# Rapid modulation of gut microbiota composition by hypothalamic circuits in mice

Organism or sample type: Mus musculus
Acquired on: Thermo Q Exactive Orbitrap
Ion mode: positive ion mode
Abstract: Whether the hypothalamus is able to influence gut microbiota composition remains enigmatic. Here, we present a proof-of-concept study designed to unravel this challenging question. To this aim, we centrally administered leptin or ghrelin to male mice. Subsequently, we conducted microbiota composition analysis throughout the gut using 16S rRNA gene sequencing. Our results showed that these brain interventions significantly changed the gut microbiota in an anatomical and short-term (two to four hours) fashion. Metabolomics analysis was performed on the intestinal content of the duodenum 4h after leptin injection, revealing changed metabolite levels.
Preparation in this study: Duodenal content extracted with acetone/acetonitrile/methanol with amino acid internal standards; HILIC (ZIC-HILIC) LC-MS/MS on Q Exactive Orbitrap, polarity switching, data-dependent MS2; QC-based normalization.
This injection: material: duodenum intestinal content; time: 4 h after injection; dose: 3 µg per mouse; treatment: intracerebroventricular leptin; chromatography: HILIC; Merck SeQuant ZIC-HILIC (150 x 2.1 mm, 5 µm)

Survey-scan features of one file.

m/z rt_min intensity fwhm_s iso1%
388.2547 15.85 3.1e5 16 -
414.2706 15.85 1.4e5 16 -
168.0253 15.85 6.6e4 35 -
633.8349 15.85 5.2e4 51 -
167.0484 15.85 4.7e4 64 -
170.0411 15.85 3.8e4 19 -
145.0971 15.85 3.5e4 67 -
123.0552 15.90 9.2e5 32 -
114.0623 15.90 4.5e5 48 -
347.2286 15.90 2.8e5 13 -
107.9669 15.90 2.1e5 48 -
81.0425 15.90 1.2e5 160 -
371.2395 15.90 6.2e4 35 -
95.0240 15.90 3.9e4 109 -
80.9479 15.90 3.7e4 45 -
141.0481 15.90 3.3e4 16 -
271.1523 15.95 6.9e5 13 26
418.2654 15.95 3.5e5 13 -
541.2983 15.95 3.0e5 13 -
90.9766 15.95 7.4e4 54 -
435.2350 15.95 7.3e4 13 -
192.0744 15.95 6.3e4 26 -
104.0706 16.01 1.4e6 19 -
280.6735 16.01 1.8e5 13 -
174.1237 16.01 6.2e4 263 -
312.1660 16.01 6.0e4 38 -
310.3098 16.01 4.4e4 96 -
404.2497 16.01 4.3e4 22 -
492.2414 16.01 4.2e4 45 -
81.0487 16.01 3.7e4 13 -
79.9897 16.06 7.0e5 26 -
324.1661 16.06 1.5e5 16 -
331.2083 16.06 1.2e5 16 -
359.2286 16.06 9.1e4 13 -
81.0476 16.06 7.7e4 29 -
329.2179 16.06 5.7e4 19 -
282.1193 16.06 3.3e4 29 -
156.0835 16.11 6.6e5 13 -
156.0821 16.11 4.8e5 13 -
93.0448 16.11 1.9e5 22 -
83.0402 16.11 1.8e5 77 -
156.0246 16.11 1.8e5 13 -
82.0519 16.11 1.5e5 13 -
205.1188 16.11 1.5e5 16 -
375.2343 16.11 1.5e5 13 -
156.0873 16.11 1.1e5 10 -
224.0514 16.11 1.0e5 16 -
387.0465 16.11 3.8e4 16 -
118.0791 16.17 1.3e6 13 -
164.0846 16.17 7.4e5 13 -
311.1457 16.17 5.5e5 13 -
187.0698 16.17 3.8e5 19 -
164.0912 16.17 2.7e5 19 -
333.1276 16.17 2.5e5 13 -
320.1570 16.17 2.1e5 13 -
269.1353 16.17 1.8e5 13 -
339.1424 16.17 1.0e5 13 -
365.0652 16.17 1.0e5 16 -
194.0325 16.17 7.9e4 16 -
179.1178 16.17 4.8e4 231 -
306.1591 16.22 3.3e5 16 -
317.2180 16.22 2.0e5 16 -
138.0662 16.22 5.0e4 128 -
104.0706 16.27 1.4e6 16 -
79.9897 16.27 7.7e5 13 -
141.1134 16.27 7.6e5 96 -
83.0580 16.27 5.3e5 61 -
409.2441 16.27 5.0e5 16 -
274.2121 16.27 3.5e5 13 -
200.0405 16.27 2.9e5 26 -
256.0013 16.27 1.4e5 22 -
471.2920 16.27 8.4e4 19 -
132.0979 16.27 8.3e4 32 -
380.3265 16.27 8.1e4 182 -
222.1486 16.27 6.9e4 57 -
115.0725 16.27 6.1e4 29 -
134.0712 16.27 6.0e4 135 -
277.9829 16.27 5.4e4 19 -
186.0873 16.27 4.9e4 353 -
214.1185 16.27 4.6e4 179 -
213.1232 16.27 4.4e4 45 -
195.1128 16.27 3.2e4 64 -
123.0552 16.33 7.9e5 32 -
124.0869 16.33 2.6e5 26 -
83.0803 16.33 1.9e5 125 -
345.2240 16.33 1.5e5 13 -
209.0519 16.33 7.9e4 57 -
343.2335 16.33 7.6e4 32 -
436.7636 16.33 6.7e4 13 -
164.1071 16.33 3.3e4 29 -
161.1283 16.38 4.2e5 13 -
253.1292 16.38 2.7e5 22 -
107.9668 16.38 2.4e5 19 -
81.0422 16.38 1.2e5 42 -
348.3104 16.38 5.6e4 263 -
176.1030 16.38 3.8e4 38 -
146.0964 16.38 3.5e4 38 -
347.2284 16.43 5.0e5 16 -
520.5087 16.43 3.4e5 966 -
278.1530 16.43 1.6e5 22 -
